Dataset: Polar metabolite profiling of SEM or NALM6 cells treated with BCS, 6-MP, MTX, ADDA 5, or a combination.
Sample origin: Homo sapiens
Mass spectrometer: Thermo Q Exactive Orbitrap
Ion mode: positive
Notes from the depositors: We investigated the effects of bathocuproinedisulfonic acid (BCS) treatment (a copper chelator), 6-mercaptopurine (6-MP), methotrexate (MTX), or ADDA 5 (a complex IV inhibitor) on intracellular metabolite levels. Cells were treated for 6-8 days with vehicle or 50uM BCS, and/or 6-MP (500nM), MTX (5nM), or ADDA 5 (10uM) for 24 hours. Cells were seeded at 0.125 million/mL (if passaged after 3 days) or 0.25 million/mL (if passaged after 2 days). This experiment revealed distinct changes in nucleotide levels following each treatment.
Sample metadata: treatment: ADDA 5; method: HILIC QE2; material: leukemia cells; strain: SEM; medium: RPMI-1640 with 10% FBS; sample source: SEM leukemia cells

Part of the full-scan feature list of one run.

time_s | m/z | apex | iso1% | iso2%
4 | 140.082 | 6.9e5 | - | -
4 | 136.039 | 6.3e5 | - | -
4 | 120.044 | 6.1e5 | - | -
4 | 138.066 | 1.9e5 | - | -
24 | 98.071 | 7.2e5 | - | -
24 | 101.071 | 3.8e5 | - | -
24 | 140.082 | 3.1e5 | - | -
24 | 85.076 | 2.1e5 | - | -
24 | 110.071 | 2.1e5 | - | -
24 | 113.071 | 1.2e5 | - | -
24 | 126.066 | 1.2e5 | - | -
24 | 138.066 | 1.2e5 | - | -
24 | 99.055 | 1.1e5 | - | -
24 | 166.097 | 9.2e4 | - | -
52 | 124.087 | 7.2e5 | 6 | -
52 | 98.071 | 3.0e5 | - | -
52 | 85.076 | 1.3e5 | - | -
72 | 137.082 | 1.1e5 | - | -
72 | 140.082 | 1.0e5 | - | -
75 | 98.071 | 1.6e5 | - | -
75 | 85.076 | 1.2e5 | - | -
80 | 182.190 | 1.5e5 | - | -
88 | 98.071 | 1.3e5 | - | -
89 | 85.076 | 1.6e5 | - | -
103 | 385.273 | 8.0e5 | 23 | -
103 | 884.542 | 6.2e5 | - | -
103 | 909.544 | 4.2e5 | 54 | -
103 | 860.541 | 2.6e5 | 62 | -
103 | 361.273 | 1.9e5 | - | -
105 | 836.542 | 1.1e6 | 54 | -
105 | 814.559 | 7.1e5 | 54 | -
105 | 577.518 | 6.3e5 | 40 | -
105 | 885.545 | 5.6e5 | 82 | -
105 | 339.288 | 5.3e5 | 28 | -
105 | 603.534 | 3.3e5 | - | -
105 | 864.571 | 2.4e5 | - | -
105 | 87.839 | 2.4e5 | - | -
105 | 387.289 | 2.3e5 | - | -
105 | 862.556 | 2.1e5 | - | -
105 | 863.560 | 2.0e5 | - | -
105 | 932.620 | 1.7e5 | - | -
105 | 100.621 | 1.5e5 | - | -
105 | 389.304 | 1.2e5 | - | -
105 | 341.304 | 1.2e5 | - | -
106 | 902.392 | 1.1e6 | 57 | 22
106 | 902.573 | 9.1e5 | 62 | -
106 | 762.527 | 8.7e5 | 44 | 43
106 | 605.549 | 5.5e5 | 43 | -
106 | 918.370 | 4.4e5 | 69 | -
106 | 625.518 | 4.0e5 | 50 | -
106 | 901.343 | 3.6e5 | - | -
106 | 748.524 | 3.5e5 | - | -
106 | 84.283 | 3.5e5 | - | -
106 | 876.558 | 3.1e5 | 57 | 87
106 | 90.177 | 3.0e5 | - | -
106 | 100.509 | 3.0e5 | - | -
106 | 930.606 | 2.6e5 | - | -
106 | 865.576 | 2.3e5 | - | -
106 | 869.371 | 1.6e5 | - | -
106 | 599.503 | 1.5e5 | - | -
106 | 280.263 | 1.4e5 | - | -
108 | 663.452 | 1.1e6 | 43 | -
108 | 788.543 | 9.0e5 | 44 | -
108 | 778.571 | 7.3e5 | 60 | -
108 | 680.477 | 7.3e5 | 51 | -
108 | 676.301 | 6.7e5 | 33 | -
108 | 885.365 | 6.4e5 | 68 | -
108 | 882.601 | 5.7e5 | 52 | -
108 | 89.953 | 4.6e5 | - | -
108 | 637.304 | 3.9e5 | - | -
108 | 691.311 | 3.8e5 | - | -
108 | 672.271 | 3.7e5 | - | -
108 | 776.550 | 3.5e5 | 48 | -
108 | 87.734 | 3.1e5 | - | -
108 | 749.529 | 3.1e5 | - | -
108 | 81.505 | 3.0e5 | - | -
108 | 660.555 | 2.6e5 | - | -
108 | 313.273 | 2.6e5 | - | -
109 | 860.611 | 1.1e6 | 52 | -
109 | 820.619 | 9.2e5 | 53 | -
109 | 780.587 | 8.1e5 | 50 | -
109 | 740.521 | 7.2e5 | - | -
109 | 880.586 | 6.3e5 | 42 | -
109 | 658.290 | 6.2e5 | - | -
109 | 190.050 | 5.8e5 | - | -
109 | 538.519 | 5.0e5 | 45 | -
109 | 369.351 | 4.7e5 | - | -
109 | 606.488 | 4.4e5 | 51 | -
109 | 822.598 | 4.2e5 | - | -
109 | 864.641 | 4.2e5 | 70 | -
109 | 758.220 | 4.0e5 | 50 | -
109 | 824.613 | 3.8e5 | 58 | -
109 | 656.501 | 3.6e5 | - | -
109 | 84.396 | 3.6e5 | - | -
109 | 85.394 | 3.4e5 | - | -
109 | 738.541 | 3.3e5 | - | -
109 | 612.554 | 2.9e5 | - | -
109 | 743.576 | 2.8e5 | - | -
109 | 685.201 | 2.3e5 | - | -
109 | 427.393 | 2.2e5 | - | -
